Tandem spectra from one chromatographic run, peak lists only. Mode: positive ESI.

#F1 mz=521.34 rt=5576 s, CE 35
468.195 (55), 483.475 (42), 489.973 (43), 502.312 (227), 503.402 (999)

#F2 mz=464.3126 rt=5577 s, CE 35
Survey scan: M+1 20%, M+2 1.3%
310.360 (337), 446.323 (999)

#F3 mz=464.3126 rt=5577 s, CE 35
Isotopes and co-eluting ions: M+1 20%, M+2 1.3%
311.253 (51), 312.348 (223), 448.407 (999)

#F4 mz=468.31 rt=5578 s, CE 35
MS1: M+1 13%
327.265 (472), 407.393 (43), 419.935 (55), 433.377 (122), 450.345 (999), 451.206 (85)

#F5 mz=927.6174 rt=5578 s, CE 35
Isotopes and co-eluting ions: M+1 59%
353.981 (133), 447.566 (999), 464.920 (71), 609.505 (125)

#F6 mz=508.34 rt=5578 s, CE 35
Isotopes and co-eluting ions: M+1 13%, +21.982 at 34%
183.967 (106), 281.300 (51), 367.379 (146), 421.306 (60), 490.483 (999)

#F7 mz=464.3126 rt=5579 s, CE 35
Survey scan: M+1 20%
446.419 (999)

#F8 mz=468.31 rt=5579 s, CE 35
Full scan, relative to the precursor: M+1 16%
407.418 (42), 450.163 (999)

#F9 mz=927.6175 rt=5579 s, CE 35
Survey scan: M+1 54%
447.370 (436), 466.304 (158), 519.478 (302), 560.873 (999), 576.835 (404), 812.341 (121), 841.973 (202)

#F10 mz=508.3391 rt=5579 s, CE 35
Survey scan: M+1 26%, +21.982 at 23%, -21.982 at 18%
184.068 (159), 490.396 (999), 491.193 (81)

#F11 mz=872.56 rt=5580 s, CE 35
429.491 (328), 464.075 (539), 510.703 (271), 522.447 (183), 600.730 (138), 648.378 (360), 654.509 (113), 670.537 (427), 686.405 (328), 689.701 (408), 723.108 (202), 783.881 (327), 800.744 (91), 812.307 (288), 813.481 (747), 831.381 (401), 854.493 (999)

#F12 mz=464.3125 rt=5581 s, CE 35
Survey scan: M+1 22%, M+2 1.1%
446.357 (999)

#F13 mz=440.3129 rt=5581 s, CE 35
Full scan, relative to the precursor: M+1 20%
397.239 (280), 422.314 (999)

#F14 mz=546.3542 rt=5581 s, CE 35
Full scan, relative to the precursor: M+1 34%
184.084 (502), 527.795 (92), 528.467 (999)

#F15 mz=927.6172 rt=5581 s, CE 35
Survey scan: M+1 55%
368.111 (160), 417.794 (999), 465.341 (356), 480.240 (578), 523.245 (477), 846.459 (237)

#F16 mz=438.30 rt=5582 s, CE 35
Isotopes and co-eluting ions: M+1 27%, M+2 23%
266.173 (47), 284.253 (376), 420.301 (999)

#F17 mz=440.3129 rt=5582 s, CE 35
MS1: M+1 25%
397.239 (274), 422.217 (999)

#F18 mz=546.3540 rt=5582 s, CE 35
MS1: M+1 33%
184.014 (783), 212.039 (42), 417.730 (47), 502.264 (93), 528.376 (999)

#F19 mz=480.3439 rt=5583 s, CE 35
219.243 (70), 403.357 (68), 413.319 (183), 419.244 (171), 420.841 (83), 437.141 (693), 445.104 (66), 448.417 (143), 461.458 (227), 462.172 (999), 465.131 (230)

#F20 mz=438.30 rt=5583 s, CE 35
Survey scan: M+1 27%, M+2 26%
284.352 (297), 395.162 (40), 420.287 (999)

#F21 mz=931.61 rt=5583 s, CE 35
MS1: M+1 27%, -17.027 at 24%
282.407 (79), 446.327 (195), 464.572 (940), 468.294 (90), 914.220 (999)

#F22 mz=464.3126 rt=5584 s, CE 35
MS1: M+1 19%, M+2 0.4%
446.302 (314), 447.394 (999)

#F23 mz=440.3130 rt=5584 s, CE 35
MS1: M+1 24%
397.210 (251), 422.231 (999)

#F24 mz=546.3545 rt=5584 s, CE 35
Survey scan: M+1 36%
184.015 (797), 467.262 (41), 510.377 (49), 528.470 (999)

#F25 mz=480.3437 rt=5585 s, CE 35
197.218 (148), 241.009 (94), 247.256 (427), 249.300 (155), 285.101 (238), 300.328 (437), 304.197 (59), 308.325 (217), 326.335 (70), 338.272 (82), 339.039 (409), 349.221 (44), 371.174 (100), 403.166 (77), 419.123 (567), 420.247 (237), 420.979 (165), 431.314 (51), 437.082 (490), 452.136 (120), 462.253 (999), 463.015 (218)

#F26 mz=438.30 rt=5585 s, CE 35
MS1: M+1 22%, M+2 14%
284.348 (246), 420.311 (999)

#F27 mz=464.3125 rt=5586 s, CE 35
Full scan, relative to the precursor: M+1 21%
310.370 (90), 311.368 (271), 446.346 (228), 447.418 (999)

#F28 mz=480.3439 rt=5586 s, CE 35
194.814 (222), 282.196 (98), 311.820 (80), 339.088 (153), 345.137 (71), 352.121 (122), 363.775 (127), 403.244 (263), 419.080 (301), 437.210 (354), 462.964 (999), 464.338 (120)

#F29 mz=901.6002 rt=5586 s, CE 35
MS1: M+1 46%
432.699 (80), 440.029 (106), 464.555 (221), 491.199 (999), 651.961 (589), 663.087 (300), 745.892 (111), 777.980 (430), 885.411 (969)

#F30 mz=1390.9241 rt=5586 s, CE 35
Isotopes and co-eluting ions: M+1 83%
867.529 (999), 902.706 (727), 1150.359 (298), 1373.170 (763)

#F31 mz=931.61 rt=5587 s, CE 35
464.526 (269), 468.520 (176), 609.311 (98), 669.703 (127), 706.490 (275), 734.638 (999)

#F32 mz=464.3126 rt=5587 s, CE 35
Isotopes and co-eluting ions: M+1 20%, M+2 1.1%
310.357 (93), 446.340 (186), 447.420 (999)

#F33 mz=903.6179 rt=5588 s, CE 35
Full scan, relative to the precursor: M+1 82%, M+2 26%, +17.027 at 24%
310.350 (604), 366.138 (376), 422.107 (393), 464.020 (413), 552.364 (159), 635.615 (226), 651.732 (999), 688.481 (623), 691.125 (587), 812.979 (109), 840.890 (192), 865.212 (932), 867.706 (588), 884.702 (188), 885.817 (614)

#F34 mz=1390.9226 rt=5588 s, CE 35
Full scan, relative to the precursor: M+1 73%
413.348 (204), 906.925 (510), 1042.738 (277), 1236.532 (783), 1274.758 (999), 1329.299 (688)

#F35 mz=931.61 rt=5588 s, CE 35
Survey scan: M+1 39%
361.213 (172), 440.541 (77), 450.336 (145), 464.454 (999), 468.298 (232), 485.368 (243), 652.935 (581), 675.252 (146), 739.044 (88), 759.499 (61), 873.666 (260), 887.309 (643), 903.677 (85)

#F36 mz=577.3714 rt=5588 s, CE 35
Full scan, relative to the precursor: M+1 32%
391.344 (41), 405.313 (129), 406.419 (81), 419.490 (58), 432.250 (119), 464.284 (999), 513.225 (113), 559.479 (156)

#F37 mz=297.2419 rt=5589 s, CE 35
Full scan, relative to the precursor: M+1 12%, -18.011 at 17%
261.184 (59), 279.177 (999)

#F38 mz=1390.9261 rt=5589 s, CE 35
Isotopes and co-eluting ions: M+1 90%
881.781 (343), 957.914 (197), 1007.253 (270), 1038.800 (999)

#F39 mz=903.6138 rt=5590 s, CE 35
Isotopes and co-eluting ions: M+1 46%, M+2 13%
394.510 (608), 688.528 (750), 811.494 (807), 841.421 (999)

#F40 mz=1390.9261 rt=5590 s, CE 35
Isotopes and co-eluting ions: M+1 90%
826.935 (999), 980.804 (112)

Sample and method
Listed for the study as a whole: food metagenome, blank sample
MS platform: LTQ-FT (Thermo Fisher Scientific)
Sample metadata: food: Pork hum; organism: food metagenome
Study: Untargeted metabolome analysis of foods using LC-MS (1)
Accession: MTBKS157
